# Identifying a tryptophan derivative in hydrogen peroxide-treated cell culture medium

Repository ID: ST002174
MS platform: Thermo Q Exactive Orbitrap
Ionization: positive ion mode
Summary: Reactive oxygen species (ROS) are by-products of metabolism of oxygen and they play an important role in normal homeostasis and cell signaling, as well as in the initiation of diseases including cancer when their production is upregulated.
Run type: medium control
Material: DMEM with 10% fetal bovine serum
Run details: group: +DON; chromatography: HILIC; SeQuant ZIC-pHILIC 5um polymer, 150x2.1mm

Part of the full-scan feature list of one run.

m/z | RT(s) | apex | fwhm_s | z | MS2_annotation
288.1044 | 180 | 4.1e6 | 16 | 1 |
384.2945 | 180 | 6.1e5 | 13 | - |
256.1687 | 180 | 4.2e5 | 14 | 1 |
300.1586 | 181 | 1.6e7 | 17 | 1 |
524.3698 | 181 | 4.2e6 | 20 | 1 | LPC 18:0, C26H54NO7P [M+H]+
228.1953 | 181 | 3.1e6 | 16 | 1 |
316.2110 | 181 | 1.6e6 | 14 | 1 |
522.3542 | 181 | 1.2e6 | 19 | - | LPC 18:1, C26H52NO7P [M+H]+
295.1797 | 181 | 8.1e5 | 16 | 1 |
309.2262 | 181 | 7.4e5 | 11 | 1 |
335.2110 | 181 | 5.9e5 | 13 | 1 |
116.0530 | 181 | 5.8e5 | 17 | - |
326.2527 | 181 | 4.7e5 | 11 | 1 |
206.0664 | 181 | 3.3e5 | 12 | - |
213.0906 | 181 | 2.8e5 | 15 | - |
331.2044 | 183 | 5.9e5 | 11 | 1 |
199.1800 | 184 | 6.1e5 | 14 | - |
496.3384 | 185 | 5.4e6 | 17 | 1 | LPC 16:0, C24H50NO7P [M+H]+
258.1481 | 185 | 6.2e5 | 18 | 1 |
351.1548 | 185 | 4.3e5 | 19 | 1 |
202.1222 | 185 | 3.5e5 | 14 | - |
523.3576 | 185 | 3.4e5 | 19 | - |
328.2320 | 185 | 2.9e5 | 12 | - |
225.1956 | 187 | 8.5e6 | 15 | 1 | Dicyclohexylurea, C13H24N2O [M+H]+
229.1364 | 187 | 3.2e6 | 11 | 1 |
187.1260 | 187 | 9.1e5 | 11 | - |
284.2058 | 187 | 6.5e5 | 11 | 1 |
178.0352 | 187 | 4.0e5 | 10 | - |
267.1796 | 187 | 3.2e5 | 11 | - |
251.1846 | 188 | 1.4e6 | 10 | 1 |
88.0221 | 188 | 5.7e5 | 18 | - |
220.0456 | 188 | 5.0e5 | 11 | - |
213.1591 | 191 | 2.7e7 | 11 | 1 |
98.0717 | 192 | 7.3e5 | 5 | - |
222.1119 | 192 | 6.8e5 | 11 | 1 |
73.0766 | 192 | 3.8e5 | 7 | - |
171.1488 | 194 | 1.2e7 | 11 | 1 |
309.1258 | 194 | 1.8e6 | 10 | 1 |
217.1001 | 194 | 4.9e5 | 9 | - |
270.1901 | 194 | 3.1e5 | 10 | - |
244.1901 | 195 | 3.2e6 | 9 | 1 |
226.1796 | 195 | 2.1e6 | 9 | 1 |
324.0825 | 195 | 5.4e5 | 11 | 1 |
294.1538 | 195 | 5.3e5 | 9 | 1 |
183.1012 | 195 | 3.3e5 | 11 | - |
432.2792 | 195 | 3.1e5 | 11 | 1 |
343.2945 | 196 | 7.5e5 | 11 | 1 |
175.0897 | 196 | 3.8e5 | 9 | - |
282.0720 | 196 | 3.4e5 | 12 | - |
221.0738 | 198 | 3.0e6 | 13 | 1 |
233.1101 | 198 | 5.4e5 | 18 | 1 |
388.2530 | 198 | 5.1e5 | 8 | 1 |
193.1431 | 199 | 1.2e6 | 8 | 1 |
210.1696 | 199 | 2.9e5 | 8 | - |
201.1229 | 202 | 1.2e6 | 9 | 1 |
344.2268 | 202 | 1.0e6 | 10 | 1 |
230.1745 | 202 | 3.8e5 | 9 | - |
187.1074 | 202 | 3.0e5 | 7 | - |
184.1077 | 202 | 2.9e5 | 7 | - |
157.1333 | 203 | 3.0e6 | 8 | 1 | C8H17N2O+
142.0973 | 203 | 3.8e5 | 7 | - |
156.1381 | 203 | 3.7e5 | 9 | - |
239.1482 | 205 | 3.8e7 | 8 | 1 | C10H23O6+
256.1746 | 205 | 2.5e7 | 8 | 1 |
300.2007 | 205 | 8.8e6 | 8 | 1 | C12H30NO7+
283.1742 | 205 | 3.3e6 | 8 | 1 |
159.1125 | 205 | 2.4e6 | 8 | 1 |
180.1015 | 205 | 1.6e6 | 8 | 1 |
265.1637 | 205 | 7.9e5 | 6 | 1 |
215.1384 | 205 | 6.5e5 | 8 | - |
176.0736 | 205 | 6.3e5 | 6 | - |
274.2730 | 205 | 4.7e5 | 17 | 1 |
282.1359 | 205 | 3.3e5 | 8 | - |
198.1483 | 205 | 3.0e5 | 6 | - |
216.1589 | 205 | 2.9e5 | 6 | - |
275.1414 | 205 | 2.8e5 | 5 | - |
194.1172 | 206 | 7.3e5 | 11 | - |
187.1437 | 208 | 2.8e5 | 13 | - |
192.1591 | 209 | 1.2e6 | 20 | 1 |
195.0724 | 212 | 3.8e5 | 18 | 1 |
195.1704 | 214 | 2.9e5 | 8 | - |
212.1484 | 216 | 5.6e6 | 22 | 1 |
195.1221 | 217 | 3.9e7 | 22 | 1 |
117.1023 | 217 | 1.3e6 | 14 | 1 |
133.0858 | 217 | 7.7e5 | 24 | 1 |
177.1118 | 217 | 5.4e5 | 23 | 1 |
174.1122 | 217 | 3.9e5 | 23 | - |
258.1480 | 219 | 1.0e6 | 17 | 1 |
114.0915 | 221 | 1.6e6 | 17 | 1 |
145.0968 | 223 | 1.9e6 | 18 | 1 | C6H13N2O2+
143.1176 | 223 | 1.8e6 | 14 | 1 |
88.0762 | 223 | 6.0e5 | 34 | - |
100.0760 | 223 | 4.9e5 | 44 | - |
128.9534 | 225 | 5.4e5 | 153 | - |
142.0861 | 225 | 3.0e5 | 17 | - |
160.0753 | 227 | 3.5e5 | 14 | - |
152.0162 | 227 | 3.3e5 | 12 | 1 |
73.0766 | 228 | 2.1e6 | 5 | - |
98.0716 | 228 | 1.2e6 | 5 | - |
101.0713 | 228 | 7.4e5 | 5 | - |
